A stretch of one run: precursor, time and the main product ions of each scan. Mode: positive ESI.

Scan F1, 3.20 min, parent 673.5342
peak	m/e	relative abundance (%)
1	673.5364	53
2	631.5116	5
3	613.5069	20
4	389.2645	5
5	367.2833	17
6	329.2405	100

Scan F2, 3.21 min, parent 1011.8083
peak	m/e	relative abundance (%)
1	1011.8052	100
2	951.7764	4
3	951.7082	3
4	727.5372	9
5	667.5182	97
6	653.4977	3
7	635.4814	3
8	383.2471	3
9	309.2143	6

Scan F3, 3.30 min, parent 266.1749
peak	m/e	relative abundance (%)
1	266.1725	100
2	248.1595	7
3	224.1361	15
4	197.1313	2
5	165.0217	2
6	143.1520	3
7	88.1161	10
8	84.0821	8

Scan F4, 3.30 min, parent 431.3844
peak	m/e	relative abundance (%)
1	431.3900	100
2	416.2650	6
3	416.2406	22
4	401.2223	20
5	390.2832	3
6	388.2229	5
7	388.2038	3
8	373.1906	15
9	373.1763	3
10	312.2991	7
11	311.2785	4
12	244.2511	7
13	244.1936	9
14	228.2036	8
15	227.1577	4
16	198.1820	3
17	181.1633	2
18	88.1142	3

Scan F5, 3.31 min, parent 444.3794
peak	m/e	relative abundance (%)
1	444.3810	100
2	427.3731	2
3	427.3057	4
4	427.2867	1
5	324.2260	4
6	315.1788	4
7	311.3009	1
8	311.2823	1
9	310.1602	1
10	185.1199	1
11	59.0625	31

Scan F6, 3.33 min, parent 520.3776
peak	m/e	relative abundance (%)
1	520.3770	55
2	437.2495	2
3	433.2852	100
4	403.2305	2
5	399.9749	3
6	377.2232	5
7	375.2224	2
8	231.1519	6
9	216.1454	5
10	100.1131	16

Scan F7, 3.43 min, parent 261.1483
peak	m/e	relative abundance (%)
1	219.0518	4
2	201.1011	5
3	201.0697	7
4	201.0597	3
5	160.0370	40
6	160.0041	14
7	159.0319	28
8	158.9983	27
9	141.0100	44
10	140.0030	11
11	99.9775	48
12	98.9766	100
13	83.0017	9

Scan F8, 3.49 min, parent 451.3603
peak	m/e	relative abundance (%)
1	406.3700	6
2	392.2944	15
3	392.2780	13
4	391.3200	7
5	391.2753	7
6	391.0196	7
7	368.2237	9
8	368.1777	7
9	350.1928	7
10	330.9820	7
11	280.1780	6
12	150.0258	5
13	149.0236	13
14	89.1176	5
15	88.1143	12
16	60.0820	14
17	60.0644	18
18	59.0643	100

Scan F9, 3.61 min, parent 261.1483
peak	m/e	relative abundance (%)
1	244.1156	5
2	220.0936	4
3	219.1264	6
4	219.0926	4
5	201.0584	14
6	201.0233	7
7	200.0605	9
8	160.0354	25
9	160.0033	10
10	159.0335	17
11	158.9992	15
12	141.0056	24
13	140.9628	4
14	140.0018	23
15	99.9791	26
16	98.9766	100
17	83.0003	3
18	54.9893	3

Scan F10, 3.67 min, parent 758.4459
peak	m/e	relative abundance (%)
1	758.4467	100
2	756.0261	1
3	740.5115	1
4	698.3439	1
5	698.2206	2
6	675.2061	2
7	638.1818	1
8	503.0952	2
9	429.0829	1
10	415.0439	1
11	413.2656	1
12	368.3781	1
13	355.0745	2
14	341.0167	2
15	281.0500	3
16	221.0846	1
17	184.0726	11
18	88.1130	10

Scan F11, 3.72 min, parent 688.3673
peak	m/e	relative abundance (%)
1	688.3752	100
2	671.5276	11
3	671.4760	18
4	671.3552	15
5	671.3251	26
6	653.4656	9
7	573.4803	16
8	551.2992	20
9	549.2828	8
10	549.2497	8
11	511.2470	7
12	503.3087	98
13	459.2962	9
14	433.1048	11
15	431.2289	18
16	391.2868	9
17	285.1736	9
18	133.0846	11

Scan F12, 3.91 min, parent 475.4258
peak	m/e	relative abundance (%)
1	475.4239	100
2	419.2395	3
3	415.2794	12
4	402.3389	19
5	363.1812	5
6	363.1646	1
7	307.1071	8
8	295.1962	2
9	258.1808	9
10	251.0473	2
11	123.1183	6

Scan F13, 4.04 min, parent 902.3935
peak	m/e	relative abundance (%)
1	902.3932	13
2	887.7651	17
3	887.5500	3
4	887.3137	19
5	887.0842	4
6	886.8882	2
7	886.6187	3
8	886.3626	14
9	885.3652	100
10	882.5387	3
11	807.3188	14
12	767.2872	17
13	729.2740	3
14	689.2410	8
15	649.2098	7
16	571.1638	2

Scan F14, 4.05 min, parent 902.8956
peak	m/e	relative abundance (%)
1	902.8944	4
2	887.3666	5
3	886.3671	95
4	885.3641	100
5	808.3239	6
6	807.3209	8
7	768.2921	7
8	767.2885	11
9	690.2478	2
10	689.2403	5
11	649.2101	4

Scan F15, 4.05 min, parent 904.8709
peak	m/e	relative abundance (%)
1	904.8659	9
2	889.3704	4
3	888.3769	47
4	887.3723	100
5	886.3693	11
6	885.3659	31
7	809.3268	6
8	769.2945	7
9	768.2909	3
10	767.2894	3
11	691.2484	2

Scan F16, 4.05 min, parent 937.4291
peak	m/e	relative abundance (%)
1	937.4355	8
2	903.3978	3
3	902.3923	20
4	886.3806	9
5	886.3472	3
6	885.3660	100
7	807.3182	5
8	767.2993	2
9	689.2436	3
10	649.2209	3

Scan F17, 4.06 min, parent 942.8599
peak	m/e	relative abundance (%)
1	942.8607	64
2	940.3628	4
3	934.3514	6
4	912.8197	5
5	904.8880	4
6	904.8418	22
7	904.3407	100
8	886.3819	4
9	885.3645	52
10	767.2882	6
11	767.2635	2
12	552.4113	4
13	59.0638	3

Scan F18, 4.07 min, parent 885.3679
peak	m/e	relative abundance (%)
1	885.3651	100
2	882.5363	1
3	807.3193	12
4	767.2878	15
5	729.2739	2
6	689.2422	7
7	649.2109	5
8	611.1946	1
9	571.1635	2
10	495.1312	1
11	377.0556	1
12	119.0865	1

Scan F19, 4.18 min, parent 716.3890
peak	m/e	relative abundance (%)
1	699.5281	6
2	699.3761	100
3	697.1573	3
4	656.3653	4
5	656.1592	6
6	601.5379	7
7	601.4979	8
8	565.3016	47
9	563.2877	28
10	539.2985	3
11	539.2769	3
12	497.2001	3
13	479.1985	4
14	431.2309	9
15	411.2074	3
16	285.1711	8
17	219.0944	3
18	119.0868	24

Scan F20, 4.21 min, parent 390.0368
peak	m/e	relative abundance (%)
1	373.3211	48
2	373.2931	24
3	372.3120	100
4	355.0824	35
5	271.9477	21
6	270.0737	10
7	243.1768	10
8	180.9835	8
9	123.1161	28
10	88.1142	54
11	84.0812	6

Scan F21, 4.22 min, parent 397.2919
peak	m/e	relative abundance (%)
1	397.2948	100
2	379.3487	6
3	379.3284	4
4	379.2313	5
5	336.9811	2
6	336.9629	2
7	285.1693	20
8	267.2064	2
9	258.9413	1
10	227.1783	2
11	213.0827	2
12	197.1291	2
13	173.1373	1
14	173.0411	16
15	155.0313	12
16	149.1365	3
17	102.1273	2
18	88.1152	5

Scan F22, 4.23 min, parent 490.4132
peak	m/e	relative abundance (%)
1	417.3514	3
2	391.2877	6
3	279.1566	2
4	149.0251	2
5	100.1136	100
6	83.0873	10
7	55.0570	3

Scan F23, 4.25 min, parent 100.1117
peak	m/e	relative abundance (%)
1	100.1143	100
2	83.0875	78
3	58.0675	2
4	55.0572	95
5	54.9665	2
6	53.0455	5

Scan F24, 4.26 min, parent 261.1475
peak	m/e	relative abundance (%)
1	242.9718	5
2	201.0979	8
3	201.0532	49
4	201.0265	6
5	177.0750	8
6	160.0370	28
7	160.0316	18
8	160.0025	18
9	159.9941	15
10	159.0301	29
11	158.9977	51
12	141.0424	45
13	141.0051	34
14	140.0025	20
15	100.9579	6
16	99.9773	26
17	98.9753	100
18	88.1123	5

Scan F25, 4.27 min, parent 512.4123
peak	m/e	relative abundance (%)
1	495.3906	63
2	471.2976	14
3	430.2352	6
4	327.2051	100
5	327.1888	34
6	283.1787	24
7	239.1555	24
8	177.1163	8
9	133.0897	50
10	119.0839	14

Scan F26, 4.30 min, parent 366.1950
peak	m/e	relative abundance (%)
1	366.1979	34
2	349.2943	6
3	324.1985	2
4	307.2186	2
5	307.1667	3
6	306.1694	4
7	283.2123	2
8	283.1749	5
9	282.1814	3
10	279.1821	2
11	279.0926	100
12	240.1531	5
13	239.1461	3
14	223.1090	7
15	201.0444	12
16	181.0636	2
17	88.1136	34

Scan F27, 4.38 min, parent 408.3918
peak	m/e	relative abundance (%)
1	391.2848	50
2	279.1593	9
3	261.1501	3
4	167.0341	14
5	149.0236	100
6	113.1340	3
7	71.0875	3

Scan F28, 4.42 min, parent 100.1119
peak	m/e	relative abundance (%)
1	100.1143	93
2	83.0873	83
3	55.0576	100
4	53.0396	3

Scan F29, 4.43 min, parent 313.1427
peak	m/e	relative abundance (%)
1	313.1464	43
2	296.2111	3
3	296.1917	3
4	205.0886	46
5	183.0959	3
6	149.0228	100
7	91.0568	69
8	65.0424	6

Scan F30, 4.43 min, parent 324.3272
peak	m/e	relative abundance (%)
1	324.3256	100
2	307.2394	2
3	307.2258	1
4	282.1808	8
5	279.1031	2
6	279.0925	2
7	251.0492	1
8	223.1030	8
9	201.0459	2
10	181.0606	2
11	113.0642	1
12	102.1327	2
13	98.9776	2
14	88.1154	3
15	86.0951	1
16	84.0828	1

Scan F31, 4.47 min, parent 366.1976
peak	m/e	relative abundance (%)
1	349.2904	4
2	348.2756	7
3	347.8846	2
4	331.2353	2
5	314.9140	2
6	306.1778	3
7	283.1637	4
8	282.1750	6
9	279.2151	3
10	279.0932	100
11	246.0007	2
12	223.1095	4
13	201.0423	12
14	177.1087	2
15	88.1136	32

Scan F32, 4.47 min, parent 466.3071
peak	m/e	relative abundance (%)
1	466.3134	100
2	449.3821	3
3	431.3895	7
4	425.3428	36
5	377.3038	4
6	371.2358	62
7	294.3232	4
8	293.1883	28
9	119.0863	26
10	91.0585	4
11	76.0785	1

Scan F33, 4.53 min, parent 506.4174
peak	m/e	relative abundance (%)
1	506.4178	100
2	433.4249	16
3	433.3853	44
4	124.1313	9
5	123.1191	4
6	116.1439	12
7	102.1335	6
8	88.1146	56

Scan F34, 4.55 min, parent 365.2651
peak	m/e	relative abundance (%)
1	365.2666	100
2	347.2946	4
3	321.2456	3
4	321.2310	3
5	282.1848	3
6	281.1650	4
7	264.1408	6
8	244.9257	2
9	222.1258	2
10	185.0475	4
11	181.0978	2
12	181.0588	1
13	172.9761	4
14	156.9671	6
15	152.0445	1
16	84.0801	1
17	83.0107	3
18	59.0646	1

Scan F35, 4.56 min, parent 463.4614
peak	m/e	relative abundance (%)
1	463.4641	100
2	446.4319	9
3	446.2589	7
4	446.1216	2
5	445.3736	2
6	430.0896	2
7	428.2546	62
8	390.3748	13
9	376.2244	3
10	342.0057	4
11	324.3291	2
12	262.0821	2
13	248.0690	5
14	180.0033	6
15	179.0024	4
16	165.9889	3
17	123.1148	3
18	88.1129	3

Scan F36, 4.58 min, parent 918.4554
peak	m/e	relative abundance (%)
1	918.4578	100
2	831.4215	35
3	590.1995	2
4	503.1853	81

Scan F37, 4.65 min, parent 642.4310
peak	m/e	relative abundance (%)
1	625.4271	18
2	625.4127	23
3	625.3918	36
4	624.4136	11
5	601.4243	16
6	582.2699	13
7	562.8228	8
8	505.3499	100
9	487.3512	14
10	487.3239	19
11	413.2743	13
12	385.2958	69
13	250.1694	3
14	239.2461	3
15	239.2312	9
16	105.0705	10
17	88.1129	4

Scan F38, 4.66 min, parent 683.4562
peak	m/e	relative abundance (%)
1	683.4639	100
2	623.3045	18
3	585.4194	1
4	545.2688	11
5	413.2700	6
6	293.2120	4
7	293.0820	2
8	59.0614	5

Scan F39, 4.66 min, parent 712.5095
peak	m/e	relative abundance (%)
1	712.5124	100
2	676.3179	2
3	652.2371	5
4	536.3476	3
5	494.4981	1
6	184.0736	3
7	88.1129	9

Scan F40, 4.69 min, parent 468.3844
peak	m/e	relative abundance (%)
1	468.3849	100
2	451.3818	1
3	451.3547	21
4	427.3407	3
5	410.3153	25
6	408.3748	6
7	283.1754	47
8	177.1116	8
9	133.0881	6
10	89.0602	4
11	88.1172	7
12	59.0653	2

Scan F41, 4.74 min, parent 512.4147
peak	m/e	relative abundance (%)
1	512.4219	100
2	495.3817	12
3	450.4044	2
4	450.3914	3
5	327.1996	31
6	221.1335	2
7	133.0859	8
8	89.0636	6
9	88.1170	7

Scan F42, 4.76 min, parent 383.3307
peak	m/e	relative abundance (%)
1	383.3318	100
2	366.3701	2
3	338.3437	2
4	325.3015	5
5	323.2174	3
6	322.9764	2
7	309.2804	2
8	301.1520	2
9	227.1291	1
10	218.9279	1
11	180.9823	1
12	158.9071	1
13	157.0981	2
14	112.9203	1
15	88.1150	4
16	84.0849	2
17	81.0773	1
18	59.0634	3

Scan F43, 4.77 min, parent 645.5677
peak	m/e	relative abundance (%)
1	645.5641	100
2	628.4525	2
3	558.4377	2
4	540.4440	2
5	460.3075	2
6	460.2760	2
7	459.2957	2
8	459.2758	3
9	413.2810	2
10	255.1417	1
11	133.0835	2
12	88.1139	8

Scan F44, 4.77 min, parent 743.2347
peak	m/e	relative abundance (%)
1	743.2297	52
2	726.5273	18
3	628.5361	100
4	627.5469	4
5	504.4478	13
6	503.4577	23
7	413.2609	12
8	59.0694	4
9	59.0632	16

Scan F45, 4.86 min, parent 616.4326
peak	m/e	relative abundance (%)
1	616.4318	100
2	614.4871	4
3	599.4579	1
4	599.2893	1
5	572.2939	1
6	558.4457	1
7	557.3558	29
8	556.2032	1
9	515.3464	2
10	503.4710	4
11	425.3339	1
12	411.3880	3
13	104.1092	2
14	59.0631	1

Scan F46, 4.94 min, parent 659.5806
peak	m/e	relative abundance (%)
1	659.5806	100
2	560.4638	2
3	102.1274	10
4	59.0634	1

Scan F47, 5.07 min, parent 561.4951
peak	m/e	relative abundance (%)
1	561.4940	100
2	501.3417	2
3	501.3169	5
4	488.4083	14
5	488.3840	1
6	171.1133	3
7	123.1197	1
8	88.1156	1

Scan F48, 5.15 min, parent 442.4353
peak	m/e	relative abundance (%)
1	442.4364	100
2	425.3440	4
3	327.2869	5
4	165.0893	1
5	102.1326	2
6	102.1256	11
7	100.1133	6
8	88.1147	8
9	59.0622	49

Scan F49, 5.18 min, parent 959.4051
peak	m/e	relative abundance (%)
1	959.3962	100
2	899.5427	5
3	899.4927	28
4	899.4518	6
5	896.4747	12
6	842.5998	3
7	680.5607	4
8	627.1795	2
9	518.4888	3
10	517.4705	14
11	59.0609	3

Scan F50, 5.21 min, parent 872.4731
peak	m/e	relative abundance (%)
1	872.4691	100
2	814.6925	3
3	812.4877	3
4	809.6905	8
5	796.6234	2
6	785.4425	52
7	687.6350	21
8	687.4906	3
9	518.4725	3
10	517.4727	4
11	503.1848	54
12	457.1962	11
13	367.1981	7
14	184.0724	21

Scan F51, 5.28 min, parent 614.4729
peak	m/e	relative abundance (%)
1	614.4744	100
2	612.5070	2
3	579.3727	3
4	563.3358	3
5	555.3985	21
6	555.3714	1
7	549.3345	2
8	511.3811	3
9	459.0023	1
10	425.3985	3
11	359.2406	1
12	357.0503	1
13	327.2787	1
14	297.0804	1
15	281.0213	1
16	281.0093	1
17	104.1050	1
18	100.1137	1

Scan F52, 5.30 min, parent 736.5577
peak	m/e	relative abundance (%)
1	719.5435	3
2	678.5046	100
3	595.4676	5
4	184.0738	18

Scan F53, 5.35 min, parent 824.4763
peak	m/e	relative abundance (%)
1	824.4760	100
2	744.5955	3
3	737.4399	36
4	726.5854	11
5	641.5709	1
6	639.5261	3
7	625.5187	3
8	564.5314	3
9	546.5251	3
10	544.2324	1
11	457.2014	9
12	455.1867	30
13	264.2685	1
14	223.9716	1
15	184.0733	1

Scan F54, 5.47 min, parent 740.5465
peak	m/e	relative abundance (%)
1	740.5387	100
2	723.5040	5
3	722.5502	2
4	681.4729	2
5	681.4482	2
6	625.5210	11
7	601.5369	1
8	599.5048	8
9	557.5173	1
10	557.4927	1
11	551.5050	29
12	542.4990	3
13	350.3394	7
14	339.2825	1
15	313.2682	3
16	184.0713	2
17	100.1122	1
18	88.1150	2

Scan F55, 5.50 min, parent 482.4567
peak	m/e	relative abundance (%)
1	482.4640	4
2	464.4448	100
3	447.4078	9
4	446.4291	15
5	414.2740	8
6	283.1843	7
7	282.2826	16
8	264.2655	68
9	252.2617	5
10	102.1300	4
11	100.1134	8
12	95.0841	7
13	88.1138	6

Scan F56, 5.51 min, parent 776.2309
peak	m/e	relative abundance (%)
1	776.2352	100
2	741.2123	11
3	717.4515	19
4	593.4597	21
5	591.5686	5
6	591.5240	84
7	590.5414	6
8	590.5229	29
9	589.5157	16
10	503.1087	19
11	445.1260	29
12	429.0825	22
13	371.1040	44
14	355.0691	39
15	341.0178	20
16	339.2947	7
17	281.0505	20
18	184.0743	25

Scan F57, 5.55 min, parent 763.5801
peak	m/e	relative abundance (%)
1	705.5198	100
2	704.5442	3
3	704.5085	7
4	622.5326	3
5	622.4860	80
6	621.4890	8
7	578.5194	58
8	577.5121	7
9	185.0797	5
10	184.0731	21

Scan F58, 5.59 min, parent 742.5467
peak	m/e	relative abundance (%)
1	742.5427	100
2	725.5021	6
3	683.5129	1
4	683.4750	10
5	627.5286	6
6	601.5167	2
7	599.5013	34
8	563.4656	4
9	559.4897	7
10	553.5120	8
11	552.5028	2
12	551.5093	2
13	545.4587	4
14	352.3623	2
15	313.2732	3
16	311.2551	3
17	309.2428	1
18	184.0734	7

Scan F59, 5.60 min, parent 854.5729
peak	m/e	relative abundance (%)
1	854.5679	58
2	837.5460	11
3	577.5173	100
4	184.0731	7

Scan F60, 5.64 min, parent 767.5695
peak	m/e	relative abundance (%)
1	750.5311	14
2	626.5227	5
3	624.5062	34
4	623.4959	4
5	578.5184	100
6	577.5169	12
7	184.0718	2

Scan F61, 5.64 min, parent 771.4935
peak	m/e	relative abundance (%)
1	769.0536	13
2	753.6551	17
3	753.6030	53
4	753.5156	19
5	645.4693	32
6	600.5014	39
7	599.5186	16
8	591.5441	9
9	506.2793	12
10	433.2571	9
11	432.2320	9
12	387.2586	14
13	340.2927	97
14	339.2899	100
15	334.2769	10
16	334.2590	10
17	195.0014	20
18	184.0725	19

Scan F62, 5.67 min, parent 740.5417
peak	m/e	relative abundance (%)
1	740.5352	100
2	723.5076	4
3	723.4674	2
4	625.5174	9
5	599.4967	14
6	598.5048	1
7	598.4823	2
8	551.4996	48
9	467.2926	1
10	350.3427	3
11	339.2992	1
12	313.2675	2
13	184.0742	3
14	88.1145	7

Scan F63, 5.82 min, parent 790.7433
peak	m/e	relative abundance (%)
1	649.5115	3
2	605.5416	100
3	604.5389	19
4	603.5358	15
5	369.3532	4

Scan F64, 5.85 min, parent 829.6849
peak	m/e	relative abundance (%)
1	829.6753	100
2	827.0464	1
3	812.5628	1
4	811.6832	5
5	811.5815	1
6	770.4813	2
7	770.4642	1
8	742.4443	1
9	730.5508	1
10	667.6467	1
11	649.6353	2
12	646.4889	1
13	631.6152	2
14	627.5295	1
15	459.2125	1
16	185.0764	1
17	184.0735	17
18	125.0016	1

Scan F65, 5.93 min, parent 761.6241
peak	m/e	relative abundance (%)
1	759.1439	2
2	703.5737	100
3	620.5305	4
4	604.5364	5
5	576.5089	6
6	185.0768	12
7	184.0739	98
8	125.0002	2

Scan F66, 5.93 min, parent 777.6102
peak	m/e	relative abundance (%)
1	592.5375	100
2	591.5349	12
3	184.0739	2

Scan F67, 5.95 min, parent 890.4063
peak	m/e	relative abundance (%)
1	890.4100	5
2	873.5835	24
3	873.3843	80
4	872.3771	4
5	755.3087	3
6	705.5746	45
7	704.5722	3
8	630.5521	100
9	629.5483	18
10	613.5534	52

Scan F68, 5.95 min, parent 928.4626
peak	m/e	relative abundance (%)
1	925.4618	3
2	910.5839	29
3	892.5633	14
4	874.5596	4
5	869.3750	24
6	848.6550	5
7	844.5452	28
8	831.6646	3
9	651.5209	3
10	625.5184	100
11	339.2890	9
12	304.0801	4
13	220.0371	3
14	59.0634	10

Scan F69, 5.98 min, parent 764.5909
peak	m/e	relative abundance (%)
1	706.5361	3
2	623.5012	100
3	579.5267	3
4	337.2743	13
5	184.0733	2

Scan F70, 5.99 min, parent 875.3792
peak	m/e	relative abundance (%)
1	875.3787	100
2	795.6461	6
3	788.5388	14
4	778.6121	15
5	777.6349	14
6	690.6460	62
7	689.6376	10
8	615.5601	45
9	614.5534	18
10	613.5632	7
11	603.5350	15
12	602.5227	11
13	601.5246	8
14	591.5352	16
15	578.5203	6
16	577.5059	7
17	576.5062	15
18	575.5005	14

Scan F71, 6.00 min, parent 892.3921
peak	m/e	relative abundance (%)
1	875.5916	9
2	707.5865	100
3	706.5842	21
4	705.5814	10
5	615.5613	15
6	614.5588	6
7	613.5557	4

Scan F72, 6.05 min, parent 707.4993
peak	m/e	relative abundance (%)
1	705.2866	11
2	578.5220	4
3	185.0762	44
4	184.0737	100
5	125.0008	10
6	86.0987	4

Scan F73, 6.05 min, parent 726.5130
peak	m/e	relative abundance (%)
1	709.5034	5
2	708.5726	100
3	707.5298	6
4	667.4943	4
5	667.4698	4
6	611.5326	3
7	600.5146	11
8	585.4850	39
9	564.5387	13
10	546.5251	49
11	528.5095	10
12	516.5005	5
13	445.2677	7
14	388.2642	9
15	339.2923	4
16	299.2571	4
17	264.2680	6
18	262.2544	30

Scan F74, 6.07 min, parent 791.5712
peak	m/e	relative abundance (%)
1	791.5707	100
2	733.5531	13
3	732.5458	1
4	708.5437	1
5	650.5203	20
6	649.5154	1
7	606.5464	7
8	605.5400	2
9	604.5390	1
10	405.3921	2
11	404.3872	2
12	370.3557	4
13	369.3525	4
14	185.0757	2
15	184.0736	14

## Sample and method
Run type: pooled QC
Title: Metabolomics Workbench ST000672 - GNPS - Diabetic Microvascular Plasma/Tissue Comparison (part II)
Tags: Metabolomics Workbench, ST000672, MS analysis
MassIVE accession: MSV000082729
